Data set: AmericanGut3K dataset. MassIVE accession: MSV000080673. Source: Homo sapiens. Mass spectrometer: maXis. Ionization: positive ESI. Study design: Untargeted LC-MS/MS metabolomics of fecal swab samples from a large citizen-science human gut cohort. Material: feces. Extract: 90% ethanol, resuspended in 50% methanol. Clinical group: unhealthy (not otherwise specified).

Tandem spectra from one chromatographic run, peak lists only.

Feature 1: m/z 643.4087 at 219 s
{"masses": [89.0580,90.0630,133.0870,144.0755,155.1000,166.0912,177.1132,178.1138,199.1279,265.1620,386.2148,634.8989,635.4002,635.8945,637.3788,638.3771,640.3364,643.4077], "heights": [100,12,86,22,11,27,23,16,16,17,17,53,25,12,47,11,15,36]}

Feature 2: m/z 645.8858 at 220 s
{"masses": [80.0530,87.0413,89.0588,124.0813,133.0851,144.0764,155.1019,177.1117,221.1369,310.2038,634.8947,635.4016,635.8896,637.3683,637.8717,643.4060,643.9146,645.8858], "heights": [16,19,100,19,90,22,13,54,33,13,24,17,20,29,23,32,19,93]}

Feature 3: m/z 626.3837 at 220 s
{"masses": [87.0456,89.0585,131.0658,133.0877,155.1003,177.1122,199.1207,212.9182,221.1372,245.9419,247.9313,254.9267,289.9461,309.1885,541.0103,622.0366,623.0333,624.0374], "heights": [6,12,6,20,10,14,8,6,8,6,5,6,5,6,9,6,100,36]}

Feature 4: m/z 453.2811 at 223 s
{"masses": [89.0579,102.0681,117.0902,133.0868,144.0820,155.0999,166.0947,177.1135,188.1048,199.1258,215.1293,216.1276,221.1358,235.8183,247.1034,251.1501,287.0734,435.2402], "heights": [34,15,7,100,10,10,15,44,13,17,36,8,14,7,8,10,7,10]}

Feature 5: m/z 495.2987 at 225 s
{"masses": [89.0604,102.0688,126.0502,133.0848,135.0876,144.0786,166.0899,177.1098,221.1153,221.1412,232.1286,276.1617,392.1985,396.3268,397.3354,414.3382,415.3392,489.9485], "heights": [38,15,14,100,15,29,34,40,16,14,24,20,14,19,21,97,20,20]}

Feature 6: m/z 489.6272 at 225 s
{"masses": [89.0590,102.0646,124.0786,133.0837,144.0767,155.1002,166.0906,177.1099,188.1026,190.1136,205.0759,210.1192,221.1159,221.1383,309.1934,415.2414,437.2319,487.2417], "heights": [100,12,23,53,34,14,30,22,29,14,13,45,26,34,19,13,12,13]}

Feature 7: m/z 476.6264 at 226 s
{"masses": [80.0413,80.0553,89.0579,102.0669,124.0793,133.0851,146.0946,155.0988,164.1038,177.1116,178.1110,181.2199,199.1249,221.1366,249.1165,283.1747,309.1908,439.0952], "heights": [7,11,40,33,18,100,7,19,10,49,10,7,6,8,7,8,5,5]}

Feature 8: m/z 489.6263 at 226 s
{"masses": [80.0552,89.0596,102.0674,124.0801,131.0682,133.0871,144.0746,155.0985,166.0915,177.1089,199.1278,210.1159,221.1361,265.1554,287.1787,327.2045,361.1806,487.3153], "heights": [11,100,31,22,11,45,13,10,22,46,18,27,43,14,11,14,11,17]}

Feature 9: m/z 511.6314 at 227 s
{"masses": [89.0588,124.0803,133.0844,144.0746,166.0925,175.0931,177.1102,188.1032,210.1177,215.1281,221.1381,232.1245,254.1356,259.1550,303.1757,479.2785,497.2964,504.2995], "heights": [24,13,51,10,16,8,22,9,12,100,24,11,13,12,7,12,36,9]}

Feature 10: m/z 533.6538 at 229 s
{"masses": [89.0598,102.0671,130.9126,133.0848,144.0741,146.0930,155.0978,166.0954,175.0903,176.0970,177.1137,188.1006,199.1261,221.1197,221.1422,243.1535,280.1641,327.2027], "heights": [100,12,10,43,22,28,29,17,10,8,33,12,13,15,21,14,12,9]}

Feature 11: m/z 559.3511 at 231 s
{"masses": [87.0418,89.0590,124.0804,133.0852,166.0942,177.1110,188.1039,197.1207,215.1274,259.1531,303.1808,347.2184,523.3157,541.3181,550.3184,557.3054,557.6507,559.3539], "heights": [14,29,19,18,7,19,15,10,100,14,15,8,21,9,8,20,26,10]}

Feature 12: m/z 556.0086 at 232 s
{"masses": [80.0531,87.0451,89.0588,102.0664,111.0719,133.0847,144.0791,146.0952,155.0948,177.1108,188.1033,215.1279,221.1366,232.1328,283.1722,523.3137,524.3212,553.3239], "heights": [20,15,100,17,17,90,34,25,23,32,35,56,31,21,13,15,22,19]}

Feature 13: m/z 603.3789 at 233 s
{"masses": [87.0443,89.0582,133.0838,177.1172,215.1271,216.1309,221.1385,241.1397,259.1539,303.1813,347.2114,377.1931,567.3353,568.3441,585.3452,586.3488,587.3480,603.3809], "heights": [5,12,9,5,100,12,3,3,20,9,3,3,12,5,18,10,4,32]}

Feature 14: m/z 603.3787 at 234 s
{"masses": [89.0561,125.0959,133.0858,179.1119,197.1180,215.1280,216.1326,241.1402,259.1518,301.1432,303.1774,347.2057,365.0525,419.2307,567.3460,585.3481,586.3527,603.3746], "heights": [9,8,16,6,8,100,19,6,16,6,12,8,5,7,11,16,7,23]}

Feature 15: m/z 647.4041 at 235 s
{"masses": [89.0590,133.0847,197.1171,200.1352,215.1281,216.1326,217.1336,241.1430,259.1533,261.1670,303.1777,348.2116,363.1195,463.2478,611.3652,629.3693,630.3832,647.4007], "heights": [9,15,7,3,100,12,5,4,11,3,15,3,3,4,9,18,4,19]}

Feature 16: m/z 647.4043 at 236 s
{"masses": [89.0606,133.0851,186.0800,197.1197,215.1290,216.1321,217.0985,225.1815,241.1457,242.1516,259.1534,303.1794,395.2389,611.3598,612.3876,629.3815,630.3682,647.3981], "heights": [10,12,6,8,100,14,8,6,6,6,23,11,5,9,6,8,13,23]}

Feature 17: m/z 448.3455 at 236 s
{"masses": [81.0709,89.0587,121.0659,128.0703,133.0841,156.0760,161.1317,307.1902,379.2904,414.1532,422.6845,428.3163,430.3293,431.3367,432.3329,433.3336,445.2436,446.2445], "heights": [4,9,3,8,5,4,3,4,4,4,4,13,100,15,5,7,4,5]}

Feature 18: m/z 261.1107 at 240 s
{"masses": [125.0988,162.9970,163.9841,177.0653,219.0163,241.1329,243.1549,251.0860,258.1250,261.1115], "heights": [6,7,7,10,6,7,7,6,10,100]}

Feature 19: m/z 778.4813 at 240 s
{"masses": [89.0605,133.0663,167.1117,215.1272,216.1353,219.1228,227.1572,241.1388,259.1541,260.1556,303.1814,347.1947,357.7048,373.1178,534.2027,601.3768,699.3967,778.4844], "heights": [10,6,7,96,12,9,7,11,34,8,39,10,7,8,7,9,7,100]}

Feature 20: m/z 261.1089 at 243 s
{"masses": [169.0438,199.0548,219.9308,245.0911,261.1116], "heights": [10,13,5,9,100]}

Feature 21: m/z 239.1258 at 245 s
{"masses": [89.0590,105.0324,106.0368,117.0949,133.0831,133.1684,151.0860,163.0748,164.0423,165.0669,191.0235,203.0954], "heights": [9,27,7,14,6,5,7,100,5,5,7,8]}

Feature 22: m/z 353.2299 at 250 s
{"masses": [89.0628,97.1012,138.0902,151.1103,160.9874,195.0571,207.0999,233.0936,249.0862,275.1638,275.2056,287.2006,293.1364,306.1190,327.1032,334.3105,351.2145,353.2276], "heights": [7,8,6,5,6,6,6,6,6,6,10,6,7,6,5,6,6,100]}

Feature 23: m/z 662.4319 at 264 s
{"masses": [79.0206,89.0586,99.0794,143.0785,143.1053,144.1107,175.1531,221.1378,374.0959,563.3167,611.0445,612.7419,616.9709,622.7021,645.4094,650.6652,659.3660,662.4375], "heights": [10,21,10,9,100,27,11,10,10,11,10,13,9,12,29,10,10,85]}

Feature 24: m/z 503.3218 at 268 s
{"masses": [80.0562,124.0772,159.1178,221.1374,274.0643,324.1796,329.1136,375.1773,406.0335,409.2635,411.1417,422.2544,451.7544,454.7817,458.0163,493.4583,500.3581,503.3190], "heights": [10,9,11,11,12,10,9,9,10,13,9,9,9,10,11,10,12,100]}

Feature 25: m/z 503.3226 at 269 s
{"masses": [89.0605,116.0712,133.0876,167.0146,177.0920,203.1437,209.1534,257.0794,257.9438,327.1980,383.1866,388.3034,444.2796,458.3056,465.2839,484.3209,501.2332,503.3204], "heights": [8,15,8,8,8,8,9,8,11,8,9,9,8,8,13,9,9,100]}

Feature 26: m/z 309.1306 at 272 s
{"masses": [84.0810,89.9690,107.0828,121.0301,153.1156,175.0324,218.1359,233.0641,249.0431,249.1026,257.2027,280.9661,287.0266,287.1466,303.0871,309.1283], "heights": [5,8,19,10,7,10,6,8,8,12,15,11,9,11,11,100]}

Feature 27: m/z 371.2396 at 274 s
{"masses": [119.0512,123.0376,126.1298,135.1159,142.0759,143.0704,147.1168,167.9365,169.0944,177.1648,180.8719,181.0547,237.1304,245.1536,279.1034,311.0530,338.1961,371.2396], "heights": [12,8,12,10,14,9,11,10,13,11,11,12,9,9,15,10,9,100]}

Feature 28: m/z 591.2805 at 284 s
{"masses": [118.0654,146.0589,147.0633,180.1005,180.1380,203.0819,208.1324,236.1077,282.1152,299.1427,339.1300,384.1525,385.1603,588.2888,589.2858,589.3289,589.3593,591.2850], "heights": [26,56,16,41,25,95,40,49,24,15,17,52,33,25,16,17,26,100]}

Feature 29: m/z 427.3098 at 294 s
{"masses": [89.0588,171.1375,172.1402,409.2785,410.2863,427.3080], "heights": [2,100,11,18,3,3]}

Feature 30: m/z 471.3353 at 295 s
{"masses": [89.0598,133.0847,171.1377,172.1409,453.3053,454.3101,471.3353], "heights": [4,3,100,11,19,4,4]}

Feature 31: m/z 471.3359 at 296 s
{"masses": [89.0595,133.0872,171.1377,172.1417,453.3047,454.3122,471.3371], "heights": [3,4,100,9,17,4,3]}

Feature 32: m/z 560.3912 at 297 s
{"masses": [89.0590,133.0851,171.1376,172.1412,177.1109,541.3574,542.3629,558.3842,560.3950], "heights": [6,4,100,10,2,18,4,37,2]}

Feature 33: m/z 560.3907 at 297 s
{"masses": [89.0591,133.0856,171.1377,172.1410,177.1134,541.3577,542.3617,558.3846,560.3899], "heights": [6,6,100,11,3,15,5,36,2]}

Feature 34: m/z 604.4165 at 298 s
{"masses": [89.0597,133.0856,171.1376,172.1415,177.1117,585.3835,586.3887,602.4114,604.4205], "heights": [5,9,100,11,3,16,5,52,4]}

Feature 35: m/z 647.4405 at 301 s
{"masses": [89.0596,127.1120,133.0851,171.1378,172.1410,629.4099,630.4183,647.4397], "heights": [7,3,8,100,9,12,5,17]}

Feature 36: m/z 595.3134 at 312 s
{"masses": [98.9870,99.1072,146.0590,147.0617,185.1185,203.0771,212.1645,236.1089,239.1024,248.0997,275.1888,280.0163,281.1349,384.1557,405.2015,414.2290,486.4333,595.3146], "heights": [12,12,51,16,14,29,18,50,27,19,18,13,13,48,12,17,15,100]}

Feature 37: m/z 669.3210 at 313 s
{"masses": [135.1165,199.1550,286.2049,335.1640,336.1713,337.1854,341.0024,342.4206,357.1469,358.1546,375.1472,439.9286,489.3315,566.7703,571.3191,625.0206,666.3739,669.3134], "heights": [6,5,4,9,4,4,5,4,100,14,6,5,13,4,4,4,5,17]}

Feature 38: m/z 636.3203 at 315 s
{"masses": [119.0882,129.0688,161.0946,199.1480,200.1528,257.1941,259.1676,259.1980,319.1876,377.2351,497.2712,499.2781,519.2625,557.3033,559.2759,577.2702,579.2687,580.2881], "heights": [21,15,12,100,30,21,51,14,26,15,20,17,25,16,47,17,22,13]}

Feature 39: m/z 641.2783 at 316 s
{"masses": [129.0674,131.0867,143.0800,171.1082,199.1469,259.1657,313.2767,331.2486,332.1945,521.2439,561.2812,568.8318,579.2798,580.2764,581.2603,582.2550,639.2974,641.2786], "heights": [8,5,4,5,10,10,4,4,6,9,5,5,13,7,23,5,51,100]}

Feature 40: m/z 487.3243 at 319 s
{"masses": [117.0657,131.0882,147.0737,185.1343,191.1070,222.9818,233.1951,247.1739,293.2065,301.1314,305.2091,396.1621,419.1851,421.1328,437.1866,444.1534,484.2585,487.3253], "heights": [9,13,10,10,10,9,15,21,13,9,11,13,10,9,9,10,10,100]}

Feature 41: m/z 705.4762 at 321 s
{"masses": [125.0613,135.1156,147.1156,169.1026,177.1640,243.2109,264.2007,335.1635,337.2595,356.2653,357.2782,358.2879,371.1720,373.2747,375.2894,376.2970,405.1600,703.4225], "heights": [7,9,13,8,11,8,10,10,9,16,100,35,9,15,15,10,10,8]}

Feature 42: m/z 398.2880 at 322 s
{"masses": [133.1037,133.9673,153.0638,168.1130,175.1021,179.1076,201.1314,213.0595,224.1117,296.1776,329.8272,351.2651,356.9997,357.1420,358.1453,392.9314,394.1566,398.2893], "heights": [7,7,4,5,4,4,5,5,5,3,6,6,7,18,10,8,7,100]}

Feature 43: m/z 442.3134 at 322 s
{"masses": [81.0683,97.0976,149.1035,162.1031,171.1393,197.1338,201.1706,202.9779,203.1252,209.1187,244.1518,299.2595,360.1414,385.1769,419.1817,439.1863,440.2864,442.3163], "heights": [7,5,4,4,3,4,5,3,5,4,3,13,4,4,5,3,5,100]}

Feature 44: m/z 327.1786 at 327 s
{"masses": [85.0974,92.0586,117.0721,150.1330,153.0382,161.1396,171.0137,185.0336,185.1315,189.1635,259.1061,265.1484,266.1481,282.2778,289.1539,289.1945,319.8722,327.1776], "heights": [9,8,6,6,8,12,19,9,7,6,6,9,6,7,5,6,5,100]}

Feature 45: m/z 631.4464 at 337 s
{"masses": [89.0593,133.0851,177.1121,199.1689,200.1723,613.4159,614.4191,631.4470], "heights": [4,7,3,100,13,17,6,23]}

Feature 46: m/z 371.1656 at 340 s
{"masses": [91.0526,105.0756,123.0808,123.1192,140.0219,145.0645,149.1281,185.0318,231.1346,245.9375,249.1775,250.1831,250.2204,295.1771,328.2013,346.2115,347.2077,371.1634], "heights": [6,8,6,7,6,9,8,8,8,6,6,7,9,6,14,13,13,100]}

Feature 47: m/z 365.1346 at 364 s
{"masses": [81.0711,87.0438,121.1025,123.0165,123.0768,123.0957,181.1241,215.1382,221.1978,253.0419,325.8369,347.2533,351.3034,362.3102,363.3223,365.1382], "heights": [6,4,6,9,7,8,9,4,4,4,4,4,6,4,4,100]}

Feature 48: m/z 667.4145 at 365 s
{"masses": [85.1005,87.0454,89.0579,121.0656,124.0797,133.0858,144.0770,199.1664,221.1350,247.2114,355.2234,451.2245,619.6757,661.7369,662.0686,665.4365,665.7457,667.4078], "heights": [19,23,86,22,19,100,16,19,18,22,18,17,17,18,21,45,34,71]}

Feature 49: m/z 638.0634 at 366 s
{"masses": [89.0599,124.0804,133.0852,155.0997,177.1133,188.1036,221.1361,227.1986,232.1295,247.2045,254.1384,276.1553,632.3743,634.9298,635.4146,636.0641,636.4111,638.0562], "heights": [87,19,100,37,53,18,30,17,21,35,17,19,17,19,28,43,38,87]}

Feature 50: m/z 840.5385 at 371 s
{"masses": [89.0585,133.0854,227.2000,228.2034,639.3533,836.5878,837.5049,837.5846,838.0078,838.5115,838.9985,840.5386], "heights": [1,1,5,3,2,3,8,2,9,5,2,100]}

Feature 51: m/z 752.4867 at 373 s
{"masses": [133.0851,227.1997,228.2037,551.3025,748.5391,749.4578,749.9512,752.4872], "heights": [2,3,2,3,1,3,4,100]}

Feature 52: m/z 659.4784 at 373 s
{"masses": [89.0593,133.0857,177.1121,227.2007,228.2041,641.4480,642.4524,659.4779], "heights": [5,7,2,100,15,9,3,15]}

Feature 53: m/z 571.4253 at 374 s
{"masses": [89.0591,133.0860,177.1117,227.2006,228.2040,553.3951,554.4002,571.4250], "heights": [4,6,2,100,14,13,4,9]}

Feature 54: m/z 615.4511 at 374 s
{"masses": [89.0595,133.0849,177.1122,227.2004,228.2036,597.4211,598.4243,615.4510], "heights": [5,6,3,100,15,16,6,18]}

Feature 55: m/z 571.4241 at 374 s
{"masses": [89.0594,133.0855,227.2003,228.2037,553.3947,554.3985,571.4246], "heights": [3,4,100,16,13,5,9]}

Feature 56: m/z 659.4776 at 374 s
{"masses": [89.0591,133.0851,177.1121,227.2006,228.2039,641.4476,642.4522,659.4775], "heights": [5,5,3,100,17,10,3,16]}

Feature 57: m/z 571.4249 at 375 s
{"masses": [89.0593,133.0855,177.1122,227.2007,228.2034,553.3947,554.3986,571.4244], "heights": [4,4,3,100,16,20,6,12]}

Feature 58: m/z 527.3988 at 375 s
{"masses": [89.0587,133.0857,227.2006,228.2044,509.3688,510.3725,527.3986], "heights": [3,4,100,17,16,4,5]}

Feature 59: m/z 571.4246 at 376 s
{"masses": [89.0591,133.0855,227.2003,228.2038,553.3952,554.3991,571.4240], "heights": [4,4,100,15,17,5,10]}

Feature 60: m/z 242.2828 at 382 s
{"masses": [85.0997,242.2835], "heights": [15,100]}

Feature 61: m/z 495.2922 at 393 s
{"masses": [89.0623,98.9825,106.0890,118.0958,139.0804,173.0896,173.1358,177.1171,194.1369,375.2554,376.2546,435.2747,436.2823,452.0023,457.3424,489.1309,493.3119,495.2871], "heights": [9,7,6,7,6,6,7,13,7,22,12,29,10,7,7,6,14,100]}

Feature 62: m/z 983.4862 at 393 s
{"masses": [133.0874,563.3331,623.3675,683.3835,743.3979,803.4426,804.4160,863.4308,921.4785,922.4897,923.4718,925.4535,979.4932,979.5375,980.4941,981.5082,981.6483,983.4925], "heights": [5,4,5,9,6,9,5,6,5,4,16,5,5,10,6,46,6,100]}

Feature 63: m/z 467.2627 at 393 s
{"masses": [89.0544,133.0813,135.1176,145.1081,203.1165,205.1980,283.1792,339.2834,345.2327,347.1510,347.2198,405.2564,407.2358,408.2414,409.2887,429.3272,465.2812,467.2650], "heights": [3,5,10,3,4,12,6,4,4,4,5,9,14,9,4,5,25,100]}

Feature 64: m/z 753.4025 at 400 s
{"masses": [121.0998,133.0813,135.1168,177.1124,307.2602,308.2636,325.2783,453.2971,513.3181,633.3607,691.4009,693.3868,694.3846,749.4653,750.4670,751.4293,751.4622,753.4035], "heights": [6,9,5,8,7,8,8,6,14,16,16,23,12,38,42,21,23,100]}

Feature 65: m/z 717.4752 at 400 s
{"masses": [89.0603,128.0854,131.0713,133.0852,149.1302,177.1089,184.0749,227.2041,242.2839,247.1988,291.2223,388.7330,415.3104,699.7418,714.5298,715.4451,715.9429,717.4738], "heights": [5,3,3,9,4,5,3,5,3,3,3,3,3,3,3,3,5,100]}

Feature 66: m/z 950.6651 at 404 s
{"masses": [87.0457,89.0606,117.0923,133.0872,177.1124,255.2313,256.2347,950.6633], "heights": [2,5,3,11,5,100,14,50]}

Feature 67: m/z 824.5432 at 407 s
{"masses": [255.2324,256.2357,257.2393,595.3358,820.5914,824.5444], "heights": [3,3,2,3,2,100]}

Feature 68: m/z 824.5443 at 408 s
{"masses": [255.2336,256.2352,257.2368,595.3294,820.5915,824.5445], "heights": [2,3,1,3,2,100]}

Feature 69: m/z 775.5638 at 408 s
{"masses": [89.0597,133.0861,177.1130,255.2316,256.2357,757.5327,758.5355,775.5610], "heights": [5,6,2,100,17,4,2,17]}

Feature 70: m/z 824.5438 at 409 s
{"masses": [255.2336,256.2354,257.2377,595.3305,820.5930,824.5441], "heights": [2,3,1,3,2,100]}

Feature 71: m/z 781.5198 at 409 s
{"masses": [779.5139,781.5208], "heights": [100,11]}

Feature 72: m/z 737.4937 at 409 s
{"masses": [735.4872,737.4935], "heights": [100,10]}

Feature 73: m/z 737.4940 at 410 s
{"masses": [735.4874,737.4943], "heights": [100,11]}

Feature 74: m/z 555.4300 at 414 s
{"masses": [89.0589,133.0857,255.2319,256.2351,537.4002,538.4037,555.4323], "heights": [3,4,100,17,13,4,5]}
